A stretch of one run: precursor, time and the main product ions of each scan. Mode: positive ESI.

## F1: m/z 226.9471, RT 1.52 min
strong (>30%): 158.964
medium (5-30%): 102.127 106.072 107.052 108.984 118.064 121.073 124.111 134.068 138.051 139.061 146.115 156.066 160.969 181.134 188.119 190.126 208.172 224.238
weak (<5%): 162.805 166.107 212.122

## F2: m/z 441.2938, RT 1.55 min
strong (>30%): 309.086 441.297
medium (5-30%): 158.963 162.049 185.092 202.045 236.033 310.089 315.156
weak (<5%): 96.044 129.102 175.038 189.014 195.110 226.951 249.055 291.075 298.106 303.099 312.114 331.065 377.072

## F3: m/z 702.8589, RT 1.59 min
strong (>30%): 158.964 226.951 249.061 430.915
medium (5-30%): 163.035 175.032 236.034 250.071 275.091 294.937 309.083 310.086 312.115 321.082 341.061 354.088 362.926 366.108 377.073 389.132 435.151 456.125

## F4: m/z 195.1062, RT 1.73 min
strong (>30%): 98.059 104.052 124.110 151.087 152.026 154.074 164.107
medium (5-30%): 97.968 101.076 105.068 118.064 123.006 133.031 133.062 135.041 136.106 144.070 148.110 149.106 152.057 189.071 191.084

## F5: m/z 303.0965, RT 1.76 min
strong (>30%): 114.090 121.065 136.060
medium (5-30%): 96.079 97.075 99.055 100.038 105.068 113.070 130.064 132.081 132.100 137.065 139.086 141.064 142.085 143.117 162.075 168.084 187.103 237.124 300.142

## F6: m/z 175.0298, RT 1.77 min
strong (>30%): 101.002 117.069 128.061
medium (5-30%): 97.063 103.049 108.041 111.982 113.033 113.059 115.053 116.060 123.090 129.069 130.067 136.085 143.060 145.071 151.007 154.064 155.058 156.077 159.095

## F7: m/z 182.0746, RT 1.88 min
strong (>30%): 95.059 97.966 101.002 135.090
medium (5-30%): 95.049 96.078 102.005 108.067 111.055 115.053 115.081 118.942 121.078 122.060 123.043 123.090 128.938 133.075 136.075 140.105 141.065 142.066

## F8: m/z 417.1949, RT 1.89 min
strong (>30%): 137.070 185.092
medium (5-30%): 96.043 98.058 107.059 108.043 125.070 126.055 135.053 149.024 149.074 151.070 165.066 167.083 186.095 212.103 224.103 236.104 254.114 256.118 290.135 417.196

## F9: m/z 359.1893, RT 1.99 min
strong (>30%): 96.043 129.101 137.070 185.092
medium (5-30%): 98.059 107.059 108.043 115.086 125.070 126.054 144.084 147.054 149.070 152.082 157.098 158.978 186.096 194.090 220.089 236.103 272.125 359.194

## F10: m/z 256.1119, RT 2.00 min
strong (>30%): 95.059 97.064 98.084 99.054 102.929 105.069 120.080 120.938 121.065 122.026 123.055 129.101 130.934 134.956 149.099
medium (5-30%): 130.065 137.057 139.076 143.955 151.086 175.033 182.079

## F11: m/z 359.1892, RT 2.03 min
strong (>30%): 129.101 137.070 185.092
medium (5-30%): 96.043 98.059 107.059 108.043 125.069 126.055 147.055 149.071 152.081 165.064 167.080 186.096 194.092 220.088 236.103 240.097 254.114 272.126 359.192

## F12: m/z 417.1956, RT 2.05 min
strong (>30%): 137.070 185.092
medium (5-30%): 96.043 107.059 108.042 125.069 126.055 149.023 149.073 151.070 165.067 167.082 186.094 194.093 212.101 224.102 236.102 254.112 272.126 290.135 417.195
weak (<5%): 135.054

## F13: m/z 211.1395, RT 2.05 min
strong (>30%): 136.099 151.122
medium (5-30%): 121.076 123.090 135.092 152.126 193.134 211.143
weak (<5%): 95.059 98.059 102.928 109.075 114.090 122.081 134.094 137.103 139.088 154.073 163.086 165.139 182.105 194.135

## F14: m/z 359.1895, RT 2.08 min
strong (>30%): 96.043 129.101 137.070 185.092
medium (5-30%): 98.059 107.059 108.043 125.071 126.053 143.080 147.054 151.050 152.082 157.096 167.082 186.094 194.091 220.089 236.103 254.113 272.124 359.193

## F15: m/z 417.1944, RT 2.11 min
strong (>30%): 137.070 185.092
medium (5-30%): 96.043 107.059 108.043 125.070 126.054 135.055 147.055 149.023 149.073 151.068 165.066 167.083 186.096 194.093 212.103 224.103 236.103 254.113 290.137 417.198

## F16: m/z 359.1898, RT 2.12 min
strong (>30%): 129.101 137.070 185.092
medium (5-30%): 95.059 96.043 98.059 107.059 108.044 125.070 126.054 149.070 152.080 157.097 167.082 186.095 194.092 220.090 236.103 272.124 359.191
weak (<5%): 130.105 147.054

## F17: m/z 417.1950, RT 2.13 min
strong (>30%): 137.070 185.092
medium (5-30%): 96.043 108.043 126.054 135.056 147.055 149.022 149.072 165.066 167.081 186.095 194.093 212.102 224.104 236.103 254.114 290.135 417.198
weak (<5%): 107.059 125.070 187.108

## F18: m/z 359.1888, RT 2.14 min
strong (>30%): 96.043 129.101 137.070 185.092
medium (5-30%): 98.059 107.059 108.043 125.071 126.055 149.071 167.081 186.095 194.093 220.089 236.103 254.114 272.124 359.193
weak (<5%): 95.060 113.070 143.081 152.082

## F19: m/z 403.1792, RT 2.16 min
strong (>30%): 137.070 185.092 214.144 236.102
medium (5-30%): 96.043 107.059 108.043 126.053 128.070 147.055 167.081 173.092 183.076 186.094 194.092 218.090 254.112 261.107 272.123 403.182
weak (<5%): 95.084 98.058

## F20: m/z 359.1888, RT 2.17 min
strong (>30%): 129.101 137.070 185.092
medium (5-30%): 96.043 107.059 108.043 125.070 126.055 147.054 149.070 152.081 167.082 186.094 194.092 236.103 254.115 272.123 359.193
weak (<5%): 143.081 165.067 195.078 220.088

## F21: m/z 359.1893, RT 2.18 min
strong (>30%): 96.043 129.101 137.071 185.092
medium (5-30%): 107.060 108.044 125.070 126.054 147.055 167.082 186.095 194.093 220.089 236.102 254.114 272.126 359.193
weak (<5%): 98.059 143.080 149.071 157.098 165.065

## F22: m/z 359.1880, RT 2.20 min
strong (>30%): 129.102 137.070 185.092
medium (5-30%): 96.043 98.059 107.059 108.043 125.071 126.054 147.054 149.070 165.065 167.081 186.094 194.093 195.076 220.087 236.103 254.114 272.124 359.192
weak (<5%): 152.082

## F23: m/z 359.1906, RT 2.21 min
strong (>30%): 129.102 137.070 185.092
medium (5-30%): 96.043 107.059 108.043 125.070 126.054 138.072 143.081 147.054 149.071 157.097 167.081 186.095 194.093 220.089 236.104 254.113 272.124 359.194
weak (<5%): 195.078

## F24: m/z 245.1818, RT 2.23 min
strong (>30%): 98.059 120.080 154.073 167.081
medium (5-30%): 103.055 108.043 113.964 114.090 121.066 121.077 138.053 138.084 150.066 160.026 166.995 171.091 174.092 184.042 200.095 203.084 204.084 245.186

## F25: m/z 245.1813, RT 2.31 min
strong (>30%): 97.967 100.039 100.109 103.053 120.063 120.081 121.074 123.004 154.068 156.081 167.084 182.059
medium (5-30%): 98.061 105.032 110.057 114.088 130.067 132.078 136.107 142.065 155.030 158.081

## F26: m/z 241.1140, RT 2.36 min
strong (>30%): 100.038 105.069 121.064
medium (5-30%): 95.084 97.063 98.059 105.033 107.050 108.067 113.965 120.080 123.005 126.074 128.951 132.081 136.096 145.061 151.003 154.071 175.123 181.091 182.090

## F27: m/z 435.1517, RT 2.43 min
strong (>30%): 137.070 185.092 236.103
medium (5-30%): 96.043 100.038 107.060 108.043 125.070 126.054 147.055 149.070 167.082 186.095 194.093 218.092 237.105 254.113 435.155
weak (<5%): 157.096 159.055 177.066 272.126

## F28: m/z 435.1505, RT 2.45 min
strong (>30%): 137.071 185.092 236.103
medium (5-30%): 96.043 100.038 107.059 108.044 125.070 126.054 147.055 149.071 167.081 186.096 194.092 218.092 254.114 435.154
weak (<5%): 98.059 143.080 176.082 177.067 237.106

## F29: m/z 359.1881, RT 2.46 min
strong (>30%): 96.043 129.101 137.070 185.092
medium (5-30%): 98.059 107.059 108.043 125.071 126.055 143.081 149.070 165.066 167.082 186.095 194.093 236.102 254.113 272.124 359.192
weak (<5%): 138.073 147.055 220.088

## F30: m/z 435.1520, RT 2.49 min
strong (>30%): 137.070 185.092 236.103
medium (5-30%): 96.043 100.038 107.059 108.043 125.070 126.054 147.054 149.070 167.082 186.095 194.093 218.093 237.107 254.114 435.154
weak (<5%): 98.059 165.066 177.065 272.124

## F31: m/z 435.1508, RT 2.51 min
strong (>30%): 137.070 185.092 236.103
medium (5-30%): 96.043 100.038 107.060 108.043 125.070 126.054 147.055 149.070 167.081 186.095 194.092 218.093 254.113 435.154
weak (<5%): 138.074 159.056 161.092 237.106 272.124

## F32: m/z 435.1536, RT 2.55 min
strong (>30%): 137.070 185.092 236.103
medium (5-30%): 96.043 100.038 107.059 108.043 125.070 126.054 147.055 167.082 186.095 194.092 218.092 254.114 272.124 435.155
weak (<5%): 98.059 149.071 176.081 177.066 237.106

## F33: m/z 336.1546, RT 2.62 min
strong (>30%): 103.020 141.102 144.101 233.132
medium (5-30%): 98.095 112.074 120.047 145.104 146.099 148.042 158.100 168.102 169.098 172.097 188.110 215.103 216.105 319.132
weak (<5%): 104.024 120.081 142.104 189.124

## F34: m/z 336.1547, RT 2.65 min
strong (>30%): 103.020 141.102 144.101 233.132
medium (5-30%): 120.046 145.104 146.100 148.042 158.100 168.103 169.097 172.097 188.110 189.123 215.102 216.105 234.134 319.134
weak (<5%): 98.095 110.096 154.085 217.109

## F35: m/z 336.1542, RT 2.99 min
strong (>30%): 103.020 141.102 144.101 216.105 233.132
medium (5-30%): 98.095 112.074 120.046 142.105 145.105 148.042 158.099 160.079 168.101 169.097 172.096 188.110 189.122 215.103
weak (<5%): 105.069 146.099 319.133

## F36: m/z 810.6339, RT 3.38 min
strong (>30%): 138.054 170.081 188.092
medium (5-30%): 126.054 128.070 146.080 168.066 171.085 189.095 200.056 204.086 218.066 236.077 405.149 421.145 608.229
weak (<5%): 110.058 139.057 144.065 186.076 423.159 609.231

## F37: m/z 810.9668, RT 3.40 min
strong (>30%): 170.081 188.092 608.229
medium (5-30%): 126.054 128.070 138.055 168.066 189.095 204.087 218.066 405.150 421.145 423.160 609.232
weak (<5%): 171.084 186.076 236.077 387.141 406.153 422.147 608.731 810.978

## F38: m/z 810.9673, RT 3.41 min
strong (>30%): 170.081 188.092 608.229
medium (5-30%): 126.054 128.070 138.055 168.066 189.095 204.087 218.066 405.150 421.146 423.161 609.233
weak (<5%): 139.057 146.081 171.085 186.076 236.076 387.140 422.149 810.971

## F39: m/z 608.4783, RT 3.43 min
strong (>30%): 138.054 170.081 188.092
medium (5-30%): 126.055 128.070 168.066 171.085 189.095 204.086 218.066 236.075 405.151 421.145 423.161 608.483
weak (<5%): 139.059 146.081 186.076 200.056 387.139 406.153 422.147

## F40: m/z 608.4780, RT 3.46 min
strong (>30%): 138.054 170.081 188.092
medium (5-30%): 126.054 128.070 139.058 168.065 189.095 204.086 218.066 279.136 405.151 421.145 423.161 608.481
weak (<5%): 146.080 171.086 186.077 200.055 236.077 387.139 406.156

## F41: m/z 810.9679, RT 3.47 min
strong (>30%): 170.081 188.092 608.229
medium (5-30%): 126.054 128.070 138.054 168.066 189.095 204.087 218.066 405.150 421.146 423.160 609.233 810.971
weak (<5%): 139.057 146.080 171.085 186.076 236.077 406.153 422.150

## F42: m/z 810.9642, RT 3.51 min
strong (>30%): 138.054 170.081 188.092
medium (5-30%): 126.055 128.070 146.081 168.065 171.084 186.075 189.095 200.054 204.086 218.066 236.076 405.150 421.145 423.160 608.230
weak (<5%): 96.043 110.058 111.043 609.235

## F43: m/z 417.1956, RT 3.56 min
strong (>30%): 137.070 185.092 236.103
medium (5-30%): 96.043 96.079 107.059 108.043 125.070 126.054 126.090 147.055 149.022 149.070 167.081 185.129 187.107 194.093 237.109 254.113 272.125 315.118 417.199

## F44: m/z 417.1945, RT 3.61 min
strong (>30%): 137.070 185.092 236.103
medium (5-30%): 96.043 107.060 108.043 125.070 126.053 147.055 149.023 149.070 152.082 167.081 186.096 187.107 194.093 218.093 237.105 254.113 272.124 417.197
weak (<5%): 98.058

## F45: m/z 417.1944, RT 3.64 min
strong (>30%): 137.070 185.092 236.103
medium (5-30%): 96.043 107.059 108.044 125.070 126.054 147.055 149.069 167.082 186.095 187.108 194.092 254.113 272.125 417.198
weak (<5%): 98.058 138.073 143.081 152.081 218.092

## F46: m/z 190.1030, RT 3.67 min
strong (>30%): 105.069 106.063 107.049 120.079 135.052 135.091 136.098 149.106 150.115 163.087 164.107
medium (5-30%): 100.932 102.052 107.010 110.071 116.048 117.933 120.053 128.939 131.048 144.044 150.092

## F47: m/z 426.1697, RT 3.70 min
strong (>30%): 149.074
medium (5-30%): 102.036 131.063 132.046 134.027 147.058 150.077 213.123 264.124 282.093 408.164
weak (<5%): 116.070 135.031 151.069 156.101 161.038 181.047 275.141 283.096 341.149 389.169 409.163

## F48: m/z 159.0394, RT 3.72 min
strong (>30%): 103.053
medium (5-30%): 104.059 105.034 105.044 114.125 115.054 131.047 143.072
weak (<5%): 95.048 100.017 102.042 103.076 106.991 116.062 116.975 118.065 121.074 126.965 129.058 130.066 132.952 144.079

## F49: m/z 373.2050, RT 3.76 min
strong (>30%): 129.102 137.070 185.092 194.092
medium (5-30%): 95.058 96.043 98.059 107.059 108.043 116.070 125.070 126.055 130.105 134.025 147.056 149.071 167.082 186.094 218.091 236.103 286.137 373.207

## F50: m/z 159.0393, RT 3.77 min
strong (>30%): 103.053
medium (5-30%): 100.941 102.046 105.043 106.991 116.976 120.075 130.065 131.047 132.053
weak (<5%): 97.104 104.057 105.014 107.048 116.061 117.040 117.065 120.001 127.052 128.087 128.938 150.115

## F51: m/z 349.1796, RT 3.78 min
strong (>30%): 95.059 137.023 211.119 349.183
medium (5-30%): 96.065 105.070 110.071 112.084 122.069 128.082 132.078 133.031 134.026 137.070 138.028 138.065 212.123 241.132 347.135
weak (<5%): 120.078 133.063 185.094

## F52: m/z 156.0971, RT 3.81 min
strong (>30%): 103.053 105.042 107.049
medium (5-30%): 100.943 102.046 104.057 106.988 113.962 115.057 116.002 116.049 116.973 119.045 121.076 123.092 126.048 127.052 129.008 131.048 143.071
weak (<5%): 122.085 143.092

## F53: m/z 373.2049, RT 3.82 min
strong (>30%): 96.043 129.102 137.070 185.092 236.104
medium (5-30%): 107.059 108.043 125.071 126.055 138.073 143.038 144.080 147.055 165.065 167.081 186.095 194.092 196.094 227.102 254.114 286.139 373.209

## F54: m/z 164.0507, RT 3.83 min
strong (>30%): 100.038
medium (5-30%): 95.071 103.014 103.053 105.044 106.046 107.048 112.964 115.057 116.058 117.064 120.082 121.074 122.026 122.081 130.067 138.111 138.997 144.079 147.067 155.071 156.059

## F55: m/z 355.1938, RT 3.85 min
strong (>30%): 120.080 179.081 197.092
medium (5-30%): 137.070 146.059 151.086 162.092 198.095 223.108 268.129
weak (<5%): 95.084 103.052 121.083 128.106 174.054 175.087 180.085 183.077 190.084 192.086 220.089 269.130

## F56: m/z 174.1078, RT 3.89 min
strong (>30%): 128.106 132.101
medium (5-30%): 97.063 115.054 128.063 129.068 129.111 130.063 134.095
weak (<5%): 113.961 116.058 117.043 117.066 123.091 124.097 126.965 127.053 128.946 129.043 133.105 145.073 148.109

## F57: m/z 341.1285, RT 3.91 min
strong (>30%): 128.106 132.101 139.086 168.027 186.038
medium (5-30%): 107.050 116.070 120.078 128.069 132.080 133.084 134.955 137.070 144.081 156.102 174.113 191.081 195.112 196.099 209.093 237.122 341.132

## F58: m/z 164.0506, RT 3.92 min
strong (>30%): 100.038
medium (5-30%): 103.053 115.053 120.042 120.080 121.077
weak (<5%): 104.057 106.049 107.048 110.071 110.084 117.062 118.066 119.068 120.054 126.068 127.057 128.107 138.113 142.066 147.078 150.091

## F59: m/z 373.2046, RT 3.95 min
strong (>30%): 196.094
medium (5-30%): 137.071 143.039 185.093 197.097 243.088
weak (<5%): 96.043 102.011 107.059 126.054 129.101 132.102 161.051 172.090 186.095 197.128 198.070 198.098 216.080 257.108 275.120 371.177

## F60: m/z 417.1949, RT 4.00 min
strong (>30%): 137.070 185.092 236.103
medium (5-30%): 96.043 107.059 108.043 125.070 126.054 147.055 149.070 167.082 186.095 187.107 194.092 254.113 272.124 417.198
weak (<5%): 98.059 138.073 143.081 218.092 237.106

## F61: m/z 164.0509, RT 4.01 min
strong (>30%): 100.039 103.053 120.079
medium (5-30%): 104.059 105.045 107.059 108.010 108.079 113.042 115.053 117.039 117.056 119.067 120.061 122.025 122.082 123.055 124.043 128.984 140.034 142.053 149.105

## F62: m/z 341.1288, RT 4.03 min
strong (>30%): 116.069 119.084 128.106 132.102 139.086 186.036 297.143
medium (5-30%): 102.035 111.042 120.078 127.084 128.070 136.110 140.087 153.066 156.101 166.086 168.028 174.113 179.082 254.155 339.153

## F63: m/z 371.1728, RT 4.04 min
strong (>30%): 196.094
medium (5-30%): 137.070 185.092 197.098
weak (<5%): 96.043 107.059 108.043 120.080 126.055 129.101 143.038 143.117 161.050 194.092 197.128 198.069 236.102 257.107 258.109 272.125 275.120 371.177

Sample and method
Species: Photorhabdus or Xenorhabdus
MS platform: impact
Preparation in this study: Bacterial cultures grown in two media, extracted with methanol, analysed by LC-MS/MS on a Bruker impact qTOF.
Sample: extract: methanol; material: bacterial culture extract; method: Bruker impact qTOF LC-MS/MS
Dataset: PhotoXeno Thai screen
